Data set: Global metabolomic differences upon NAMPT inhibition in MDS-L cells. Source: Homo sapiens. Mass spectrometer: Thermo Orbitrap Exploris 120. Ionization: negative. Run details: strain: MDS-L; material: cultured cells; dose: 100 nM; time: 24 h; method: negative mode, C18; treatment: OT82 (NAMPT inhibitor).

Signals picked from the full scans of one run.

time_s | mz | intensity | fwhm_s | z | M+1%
1 | 96.960 | 1.1e5 | 4 | - | -
2 | 86.025 | 1.4e5 | 3 | - | -
4 | 124.040 | 6.6e4 | 4 | - | -
5 | 113.036 | 9.1e4 | 4 | - | -
6 | 109.041 | 6.8e4 | 6 | - | -
7 | 113.024 | 6.0e4 | 4 | - | -
9 | 113.024 | 6.0e4 | 4 | - | -
10 | 96.960 | 1.1e5 | 8 | - | -
10 | 114.934 | 8.5e4 | 12 | - | -
10 | 121.030 | 8.1e4 | 2 | 1 | 13
10 | 109.041 | 7.1e4 | 2 | - | -
10 | 127.040 | 2.9e4 | 8 | - | -
10 | 124.040 | 6.5e4 | 6 | - | -
11 | 109.041 | 6.2e4 | 1 | - | -
11 | 116.973 | 1.1e5 | 13 | - | -
11 | 89.024 | 8.2e4 | 1 | - | -
12 | 97.041 | 1.1e5 | 2 | - | -
12 | 126.905 | 7.6e4 | 5 | - | -
13 | 113.024 | 6.7e4 | 14 | - | -
14 | 89.024 | 8.6e4 | 4 | - | -
15 | 86.025 | 1.5e5 | 11 | - | -
15 | 97.041 | 1.2e5 | 3 | - | -
15 | 126.905 | 7.7e4 | 12 | - | -
15 | 147.959 | 1.3e5 | 6 | - | -
16 | 96.960 | 1.1e5 | 2 | - | -
16 | 121.030 | 8.8e4 | 7 | - | -
16 | 124.040 | 6.6e4 | 3 | - | -
17 | 89.024 | 9.3e4 | 5 | - | -
17 | 109.041 | 5.8e4 | 2 | - | -
17 | 134.047 | 4.1e4 | 16 | - | -
18 | 86.025 | 1.4e5 | 6 | 1 | 6
18 | 93.021 | 9.5e4 | 2 | - | -
18 | 97.041 | 1.2e5 | 2 | - | -
18 | 112.986 | 6.7e4 | 31 | - | -
18 | 113.036 | 9.1e4 | 18 | - | -
19 | 118.016 | 2.6e4 | 9 | - | -
19 | 97.041 | 1.1e5 | 1 | - | -
20 | 118.927 | 4.8e4 | 13 | - | -
20 | 87.045 | 7.1e4 | 8 | - | -
20 | 121.030 | 8.6e4 | 4 | - | -
21 | 96.960 | 1.1e5 | 6 | - | -
21 | 97.041 | 1.1e5 | 2 | - | -
21 | 109.041 | 7.2e4 | 10 | - | -
22 | 116.973 | 1.2e5 | 6 | - | -
22 | 121.030 | 7.8e4 | 2 | 1 | 17
23 | 120.032 | 1.2e5 | 9 | - | -
23 | 124.040 | 6.9e4 | 8 | - | -
23 | 129.056 | 5.7e4 | 3 | - | -
23 | 93.021 | 9.6e4 | 6 | - | -
23 | 99.020 | 8.3e4 | 29 | - | -
24 | 86.025 | 1.4e5 | 3 | - | -
24 | 97.041 | 1.2e5 | 3 | - | -
24 | 147.959 | 1.4e5 | 10 | - | -
24 | 121.030 | 8.8e4 | 1 | - | -
24 | 115.040 | 8.6e4 | 9 | - | -
24 | 162.056 | 2.8e4 | 31 | - | -
25 | 93.021 | 9.5e4 | 1 | - | -
26 | 113.036 | 8.6e4 | 3 | - | -
26 | 121.030 | 7.3e4 | 2 | - | -
27 | 93.021 | 9.3e4 | 3 | - | -
27 | 97.041 | 1.2e5 | 2 | - | -
27 | 94.030 | 3.2e4 | 9 | - | -
28 | 86.025 | 1.4e5 | 9 | - | -
28 | 124.040 | 6.8e4 | 1 | - | -
28 | 116.972 | 1.0e5 | 4 | - | -
29 | 120.032 | 1.1e5 | 2 | - | -
29 | 126.905 | 7.5e4 | 4 | - | -
29 | 118.016 | 2.7e4 | 6 | - | -
29 | 97.041 | 1.2e5 | 6 | - | -
29 | 72.009 | 1.0e5 | 16 | - | -
30 | 96.960 | 1.1e5 | 1 | - | -
30 | 116.973 | 9.4e4 | 2 | - | -
30 | 116.035 | 8.0e4 | 24 | - | -
31 | 85.030 | 6.0e4 | 18 | - | -
31 | 114.934 | 7.6e4 | 12 | - | -
31 | 118.927 | 4.7e4 | 11 | - | -
31 | 117.929 | 1.6e5 | 5 | - | -
31 | 325.065 | 6.0e4 | 2 | - | -
31 | 527.970 | 3.0e4 | 2 | - | -
31 | 622.927 | 2.9e4 | 2 | - | -
31 | 263.475 | 2.9e4 | 3 | - | -
32 | 177.968 | 1.1e5 | 29 | - | -
32 | 113.036 | 8.8e4 | 5 | - | -
32 | 87.045 | 7.3e4 | 13 | - | -
32 | 125.036 | 2.9e4 | 5 | - | -
32 | 360.971 | 2.7e5 | 2 | 1 | 11
32 | 216.854 | 1.4e5 | 2 | - | -
32 | 342.044 | 4.5e4 | 3 | - | -
32 | 562.906 | 3.0e4 | 2 | - | -
32 | 621.929 | 2.8e4 | 2 | - | -
32 | 394.908 | 2.7e4 | 2 | - | -
32 | 633.127 | 8.8e4 | 2 | 1 | 30
33 | 232.939 | 1.6e5 | 2 | - | -
33 | 155.002 | 1.3e5 | 3 | - | -
33 | 333.029 | 7.3e4 | 2 | - | -
33 | 165.019 | 7.0e4 | 2 | - | -
33 | 436.957 | 6.6e4 | 2 | - | -
33 | 196.023 | 4.4e4 | 1 | - | -
33 | 127.040 | 3.7e4 | 22 | - | -
33 | 316.060 | 3.2e4 | 2 | - | -
33 | 427.026 | 3.2e4 | 2 | - | -
33 | 390.981 | 3.0e4 | 2 | - | -
33 | 458.938 | 2.9e4 | 2 | - | -
33 | 158.939 | 2.8e4 | 3 | - | -
33 | 628.056 | 2.6e4 | 1 | - | -
33 | 403.008 | 2.0e5 | 1 | - | -
33 | 270.932 | 1.8e5 | 1 | - | -
33 | 358.948 | 1.3e5 | 1 | - | -
33 | 419.988 | 1.0e5 | 1 | - | -
33 | 126.905 | 9.7e4 | 5 | - | -
33 | 341.025 | 4.6e4 | 1 | - | -
33 | 268.916 | 3.6e5 | 1 | - | -
33 | 296.820 | 2.3e5 | 1 | - | -
33 | 401.051 | 2.2e5 | 2 | - | -
33 | 334.026 | 6.7e4 | 2 | - | -
33 | 124.040 | 6.6e4 | 6 | - | -
33 | 473.082 | 5.5e4 | 1 | - | -
33 | 320.047 | 3.1e4 | 1 | - | -
33 | 178.973 | 3.6e5 | 1 | - | -
33 | 213.908 | 2.1e5 | 1 | - | -
33 | 418.030 | 1.8e5 | 2 | - | -
33 | 458.948 | 1.6e5 | 3 | - | -
33 | 236.948 | 1.2e5 | 1 | - | -
33 | 164.957 | 9.2e4 | 2 | - | -
33 | 274.904 | 8.8e4 | 1 | - | -
33 | 378.981 | 5.5e4 | 1 | - | -
34 | 254.959 | 3.6e5 | 1 | - | -
34 | 178.884 | 2.5e5 | 4 | - | -
34 | 292.915 | 2.3e5 | 1 | - | -
34 | 212.910 | 1.8e5 | 1 | - | -
34 | 194.928 | 1.5e5 | 1 | - | -
34 | 311.885 | 1.2e5 | 1 | - | -
34 | 349.841 | 1.1e5 | 1 | - | -
34 | 356.990 | 1.1e5 | 3 | - | -
34 | 121.030 | 9.5e4 | 8 | - | -
34 | 348.843 | 8.5e4 | 2 | - | -
34 | 180.900 | 8.1e4 | 1 | - | -
34 | 336.887 | 7.4e4 | 1 | - | -
34 | 318.512 | 6.6e4 | 1 | - | -
34 | 230.530 | 5.9e4 | 3 | - | -
34 | 294.872 | 5.8e4 | 1 | - | -
34 | 422.088 | 5.3e4 | 2 | - | -
34 | 94.030 | 5.3e4 | 4 | - | -
34 | 536.069 | 4.5e4 | 2 | - | -
34 | 500.972 | 4.5e4 | 1 | - | -
34 | 194.901 | 3.3e5 | 3 | - | -
34 | 306.067 | 1.6e5 | 5 | - | -
34 | 198.893 | 1.6e5 | 3 | - | -
34 | 210.540 | 8.8e4 | 1 | - | -
34 | 630.819 | 8.2e4 | 1 | - | -
34 | 472.977 | 5.4e4 | 1 | - | -
34 | 229.012 | 5.2e4 | 1 | - | -
34 | 418.039 | 1.6e5 | 3 | - | -
34 | 393.011 | 6.7e4 | 1 | - | -
34 | 135.895 | 3.5e5 | 3 | - | -
34 | 230.991 | 3.3e5 | 1 | - | -
34 | 132.900 | 2.0e5 | 3 | - | -
34 | 484.987 | 1.5e5 | 4 | - | -
34 | 98.967 | 1.3e5 | 1 | - | -
34 | 266.958 | 1.3e5 | 4 | - | -
34 | 198.899 | 9.8e4 | 2 | - | -
34 | 199.001 | 9.6e4 | 3 | - | -
35 | 436.966 | 3.8e5 | 4 | - | -
35 | 512.823 | 2.8e5 | 4 | - | -
35 | 402.011 | 2.7e5 | 4 | - | -
35 | 183.996 | 2.2e5 | 6 | - | -
35 | 414.846 | 2.1e5 | 4 | - | -
35 | 159.528 | 1.6e5 | 3 | - | -
35 | 318.424 | 1.5e5 | 2 | - | -
35 | 216.051 | 9.0e4 | 3 | - | -
35 | 388.944 | 3.7e5 | 3 | - | -
35 | 308.978 | 2.6e5 | 4 | - | -
35 | 385.818 | 2.0e5 | 2 | - | -
35 | 120.032 | 1.8e5 | 10 | - | -
35 | 268.445 | 1.2e5 | 2 | - | -
35 | 240.051 | 1.0e5 | 3 | - | -
35 | 481.977 | 3.5e5 | 3 | - | -
35 | 534.943 | 2.8e5 | 3 | - | -
35 | 709.122 | 2.7e5 | 3 | - | -
35 | 269.436 | 2.4e5 | 3 | - | -
35 | 296.895 | 2.2e5 | 2 | - | -
35 | 156.030 | 1.6e5 | 4 | - | -
35 | 98.966 | 1.5e5 | 1 | - | -
35 | 804.789 | 1.0e5 | 1 | - | -
35 | 308.005 | 8.5e4 | 3 | - | -
36 | 364.944 | 2.4e5 | 5 | - | -
36 | 210.028 | 1.5e5 | 2 | - | -
36 | 486.920 | 1.3e5 | 3 | - | -
36 | 313.045 | 7.5e4 | 2 | - | -
36 | 66.010 | 1.0e5 | 2 | - | -
36 | 71.014 | 3.2e5 | 4 | - | -
36 | 612.148 | 3.0e5 | 6 | - | -
36 | 80.975 | 1.9e5 | 4 | - | -
36 | 241.012 | 1.8e5 | 4 | - | -
36 | 166.975 | 1.8e5 | 2 | - | -
36 | 392.905 | 1.8e5 | 3 | - | -
36 | 840.309 | 1.4e5 | 2 | - | -
36 | 72.993 | 1.4e5 | 2 | - | -
36 | 405.982 | 1.2e5 | 3 | - | -
36 | 128.035 | 3.8e5 | 4 | - | -
36 | 98.956 | 3.1e5 | 4 | - | -
36 | 177.940 | 3.0e5 | 4 | - | -
36 | 282.963 | 2.8e5 | 3 | - | -
36 | 782.808 | 2.5e5 | 2 | - | -
36 | 88.040 | 1.8e5 | 4 | - | -
36 | 80.963 | 1.6e5 | 4 | - | -
36 | 189.060 | 1.4e5 | 4 | - | -
36 | 142.975 | 1.2e5 | 4 | - | -
37 | 280.949 | 2.7e5 | 2 | - | -
37 | 280.451 | 2.4e5 | 2 | - | -
37 | 426.022 | 3.7e5 | 2 | - | -
37 | 521.983 | 3.7e5 | 3 | - | -
37 | 629.896 | 3.0e5 | 2 | - | -
37 | 442.017 | 2.7e5 | 3 | - | -
37 | 288.448 | 2.6e5 | 2 | - | -
37 | 417.021 | 2.8e5 | 4 | - | -
37 | 145.014 | 2.2e5 | 4 | - | -
37 | 290.036 | 1.8e5 | 5 | - | -
37 | 137.892 | 1.3e5 | 4 | - | -
37 | 880.784 | 1.1e5 | 2 | - | -
37 | 531.919 | 3.3e5 | 3 | - | -
37 | 88.988 | 2.4e5 | 2 | - | -
37 | 642.774 | 2.3e5 | 4 | - | -
37 | 147.959 | 1.9e5 | 10 | - | -
38 | 189.864 | 3.8e5 | 2 | - | -
38 | 188.866 | 3.5e5 | 2 | - | -
38 | 433.943 | 3.0e5 | 3 | - | -
38 | 254.913 | 2.6e5 | 4 | - | -
38 | 272.018 | 2.4e5 | 4 | - | -
38 | 293.928 | 2.1e5 | 2 | - | -
38 | 428.856 | 1.8e5 | 4 | - | -
38 | 136.948 | 1.7e5 | 3 | - | -
38 | 220.033 | 3.2e5 | 1 | - | -
38 | 252.893 | 3.1e5 | 1 | - | -
38 | 227.838 | 2.7e5 | 1 | - | -
38 | 146.867 | 3.0e5 | 1 | - | -
38 | 288.778 | 2.1e5 | 5 | - | -
39 | 600.587 | 3.9e5 | 1 | - | -
39 | 484.667 | 3.7e5 | 1 | - | -
39 | 590.609 | 3.6e5 | 1 | - | -
39 | 414.736 | 3.3e5 | 1 | - | -
39 | 646.531 | 3.6e5 | 1 | - | -
39 | 690.519 | 3.5e5 | 1 | - | -
39 | 776.462 | 3.0e5 | 1 | - | -
40 | 128.035 | 3.4e5 | 2 | - | -
40 | 236.931 | 3.8e5 | 4 | - | -
40 | 412.870 | 3.7e5 | 2 | - | -
40 | 101.024 | 3.6e5 | 2 | - | -
40 | 392.909 | 3.4e5 | 2 | - | -
40 | 494.873 | 3.4e5 | 2 | - | -
40 | 620.773 | 3.1e5 | 1 | - | -
40 | 604.845 | 2.9e5 | 1 | - | -
40 | 246.895 | 2.4e5 | 1 | - | -
40 | 622.855 | 3.2e5 | 2 | - | -
40 | 482.857 | 2.4e5 | 5 | - | -
41 | 438.911 | 3.7e5 | 5 | - | -
41 | 784.864 | 3.5e5 | 3 | - | -
41 | 712.888 | 3.1e5 | 2 | - | -
41 | 710.893 | 3.1e5 | 2 | - | -
41 | 145.062 | 2.8e5 | 2 | - | -
41 | 572.910 | 2.7e5 | 4 | - | -
41 | 658.880 | 2.5e5 | 3 | - | -
41 | 704.858 | 2.5e5 | 2 | - | -
41 | 578.873 | 2.4e5 | 2 | - | -
41 | 798.045 | 2.0e5 | 2 | - | -
41 | 866.867 | 1.9e5 | 2 | - | -
41 | 344.979 | 1.8e5 | 2 | - | -
41 | 750.950 | 3.8e5 | 3 | - | -
41 | 254.926 | 3.2e5 | 2 | - | -
41 | 336.947 | 3.1e5 | 2 | - | -
41 | 644.819 | 3.0e5 | 4 | - | -
41 | 654.930 | 2.8e5 | 3 | - | -
41 | 644.884 | 2.6e5 | 3 | - | -
41 | 474.912 | 2.4e5 | 2 | - | -
41 | 100.934 | 3.5e5 | 2 | - | -
41 | 564.878 | 3.4e5 | 3 | - | -
41 | 466.863 | 3.0e5 | 1 | - | -
41 | 758.981 | 2.8e5 | 3 | - | -
41 | 724.825 | 2.8e5 | 2 | - | -
41 | 320.914 | 2.8e5 | 4 | - | -
41 | 682.923 | 2.6e5 | 5 | - | -
41 | 336.930 | 2.5e5 | 3 | - | -
41 | 646.862 | 2.4e5 | 4 | - | -
41 | 564.859 | 2.3e5 | 4 | - | -
41 | 588.940 | 2.3e5 | 4 | - | -
41 | 816.856 | 1.5e5 | 2 | - | -
41 | 668.928 | 3.6e5 | 3 | - | -
41 | 498.957 | 3.4e5 | 4 | - | -
41 | 296.953 | 3.4e5 | 6 | - | -
41 | 365.964 | 3.3e5 | 5 | - | -
41 | 520.914 | 3.2e5 | 3 | - | -
41 | 670.907 | 3.2e5 | 3 | - | -
41 | 130.944 | 3.1e5 | 2 | - | -
41 | 506.919 | 3.0e5 | 4 | - | -
41 | 438.894 | 2.8e5 | 4 | - | -
41 | 544.959 | 2.7e5 | 6 | - | -
41 | 275.054 | 2.6e5 | 1 | - | -
41 | 610.949 | 2.6e5 | 4 | - | -
41 | 588.923 | 2.5e5 | 3 | - | -
41 | 356.890 | 2.4e5 | 2 | - | -
41 | 602.918 | 2.4e5 | 3 | - | -
41 | 293.012 | 2.3e5 | 4 | - | -
41 | 578.855 | 1.7e5 | 3 | - | -
42 | 462.938 | 3.2e5 | 6 | - | -
42 | 594.892 | 3.2e5 | 4 | - | -
42 | 596.955 | 3.0e5 | 5 | - | -
42 | 758.898 | 2.9e5 | 6 | - | -
42 | 660.858 | 2.7e5 | 2 | - | -
42 | 556.915 | 2.4e5 | 3 | - | -
42 | 679.888 | 2.4e5 | 3 | - | -
42 | 120.032 | 1.4e5 | 2 | - | -
42 | 816.939 | 1.2e5 | 3 | - | -
42 | 692.973 | 3.9e5 | 6 | - | -
42 | 506.937 | 2.7e5 | 5 | - | -
42 | 528.946 | 2.3e5 | 6 | - | -
42 | 890.828 | 2.3e5 | 4 | - | -
42 | 284.916 | 1.9e5 | 4 | - | -
42 | 595.979 | 1.8e5 | 3 | - | -
42 | 683.905 | 1.7e5 | 2 | - | -
42 | 586.860 | 3.4e5 | 4 | - | -
42 | 380.953 | 3.2e5 | 6 | - | -
42 | 752.909 | 2.5e5 | 2 | - | -
42 | 283.979 | 2.4e5 | 5 | - | -
42 | 832.952 | 2.3e5 | 6 | - | -
42 | 544.941 | 2.3e5 | 6 | - | -
42 | 402.917 | 2.3e5 | 5 | - | -
42 | 720.889 | 2.3e5 | 3 | - | -
42 | 808.826 | 2.2e5 | 4 | - | -
42 | 687.007 | 1.8e5 | 3 | - | -
42 | 749.909 | 1.6e5 | 4 | - | -
42 | 692.953 | 1.6e5 | 5 | - | -
43 | 322.968 | 3.5e5 | 5 | - | -
43 | 626.944 | 3.4e5 | 4 | - | -
43 | 238.968 | 3.2e5 | 5 | - | -
43 | 602.900 | 2.9e5 | 2 | - | -
43 | 806.911 | 2.6e5 | 4 | - | -
43 | 774.994 | 2.4e5 | 5 | - | -
43 | 520.896 | 2.4e5 | 4 | - | -
43 | 380.927 | 2.1e5 | 4 | - | -
43 | 643.900 | 1.8e5 | 3 | - | -
43 | 667.867 | 1.7e5 | 1 | - | -
43 | 118.952 | 1.5e5 | 1 | - | -
43 | 454.930 | 1.5e5 | 5 | - | -
43 | 580.960 | 2.8e5 | 4 | - | -
43 | 654.847 | 2.8e5 | 4 | - | -
43 | 760.895 | 2.7e5 | 4 | - | -
43 | 579.928 | 2.6e5 | 4 | - | -
43 | 840.901 | 2.4e5 | 5 | - | -
43 | 552.946 | 2.3e5 | 4 | - | -
43 | 626.962 | 2.3e5 | 6 | - | -
43 | 118.977 | 1.6e5 | 4 | - | -
43 | 788.887 | 1.4e5 | 4 | - | -
43 | 708.884 | 1.4e5 | 2 | - | -
43 | 708.908 | 1.2e5 | 4 | - | -
43 | 676.895 | 3.7e5 | 5 | - | -
43 | 830.873 | 3.7e5 | 4 | - | -
43 | 618.936 | 3.7e5 | 5 | - | -
43 | 283.961 | 3.1e5 | 4 | - | -
43 | 750.866 | 3.1e5 | 4 | - | -
43 | 156.965 | 2.6e5 | 3 | - | -
43 | 388.958 | 2.6e5 | 5 | - | -
43 | 638.886 | 2.2e5 | 4 | - | -
43 | 649.910 | 2.1e5 | 3 | - | -
43 | 912.876 | 1.9e5 | 4 | - | -
43 | 961.047 | 1.8e5 | 1 | - | -
43 | 74.962 | 3.6e5 | 4 | - | -
43 | 610.904 | 3.2e5 | 4 | - | -
43 | 620.930 | 2.7e5 | 5 | - | -
43 | 296.927 | 2.6e5 | 5 | - | -
43 | 444.901 | 2.3e5 | 4 | - | -
43 | 460.933 | 2.0e5 | 5 | - | -
43 | 185.043 | 2.0e5 | 2 | - | -
43 | 725.907 | 1.9e5 | 4 | - | -
43 | 298.924 | 1.7e5 | 4 | - | -
43 | 719.931 | 1.3e5 | 3 | - | -
43 | 749.869 | 1.2e5 | 3 | - | -
44 | 404.971 | 3.2e5 | 6 | - | -
44 | 306.956 | 2.9e5 | 4 | - | -
44 | 447.967 | 2.9e5 | 6 | - | -
44 | 342.979 | 2.8e5 | 6 | - | -
44 | 650.908 | 2.8e5 | 2 | - | -
44 | 678.890 | 2.1e5 | 4 | - | -
44 | 486.974 | 2.0e5 | 5 | - | -
44 | 76.959 | 1.8e5 | 2 | - | -
44 | 601.900 | 1.8e5 | 2 | - | -
44 | 568.905 | 1.7e5 | 2 | - | -
44 | 914.874 | 1.7e5 | 4 | - | -
44 | 856.915 | 1.7e5 | 3 | - | -
44 | 870.891 | 1.3e5 | 2 | - | -
44 | 774.892 | 1.1e5 | 3 | - | -
44 | 668.863 | 3.2e5 | 5 | - | -
44 | 691.912 | 2.3e5 | 4 | - | -
44 | 637.887 | 2.0e5 | 3 | - | -
44 | 684.902 | 1.8e5 | 4 | - | -
44 | 470.962 | 1.7e5 | 5 | - | -
44 | 461.962 | 1.4e5 | 3 | - | -
44 | 692.908 | 3.4e5 | 4 | - | -
44 | 536.933 | 2.7e5 | 5 | - | -
44 | 706.884 | 2.2e5 | 5 | - | -
44 | 566.923 | 2.1e5 | 5 | - | -
